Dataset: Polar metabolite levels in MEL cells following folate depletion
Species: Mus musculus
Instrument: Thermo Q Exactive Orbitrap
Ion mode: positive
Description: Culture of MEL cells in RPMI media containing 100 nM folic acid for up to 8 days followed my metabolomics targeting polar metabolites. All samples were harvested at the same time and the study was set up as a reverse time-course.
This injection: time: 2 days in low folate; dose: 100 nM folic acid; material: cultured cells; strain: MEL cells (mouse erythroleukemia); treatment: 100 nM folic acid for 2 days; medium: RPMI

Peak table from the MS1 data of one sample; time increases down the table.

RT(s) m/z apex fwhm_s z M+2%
506 372.237 1.3e5 64 - -
506 350.120 1.3e5 10 - -
506 428.275 1.2e5 62 - -
506 374.155 1.1e5 15 1 -
506 537.072 1.1e5 7 - -
506 230.139 1.0e5 62 - -
506 373.012 9.3e4 10 - -
506 325.034 8.7e4 9 - -
506 747.607 8.4e4 18 - -
506 205.068 8.4e4 14 - -
506 375.223 8.3e4 11 - -
506 415.210 7.0e4 46 - -
506 596.076 6.8e4 14 - -
507 345.187 3.7e5 14 1 -
507 343.161 1.0e5 40 - -
509 218.048 2.5e5 23 - -
509 90.055 1.6e5 16 - -
509 236.058 1.6e5 25 - -
509 146.027 1.5e5 18 - -
509 185.055 1.5e5 14 - -
509 419.213 1.2e5 11 1 -
511 260.160 5.2e5 13 1 -
511 222.997 3.4e5 14 - -
511 358.042 2.2e5 18 - -
511 218.042 1.9e5 14 - -
511 254.058 1.0e5 16 - -
512 330.129 1.7e5 16 1 -
513 348.139 7.9e5 15 1 -
513 163.053 7.3e5 69 - -
513 174.087 7.2e5 16 - -
513 284.196 6.3e5 60 - -
513 327.129 3.2e5 11 1 -
513 339.264 2.2e5 61 - -
513 292.024 1.5e5 15 - -
513 140.995 1.3e5 14 - -
513 375.187 1.3e5 15 - -
513 295.113 1.1e5 18 - -
513 474.255 9.6e4 15 1 -
513 372.083 9.3e4 9 - -
513 270.119 8.2e4 18 - -
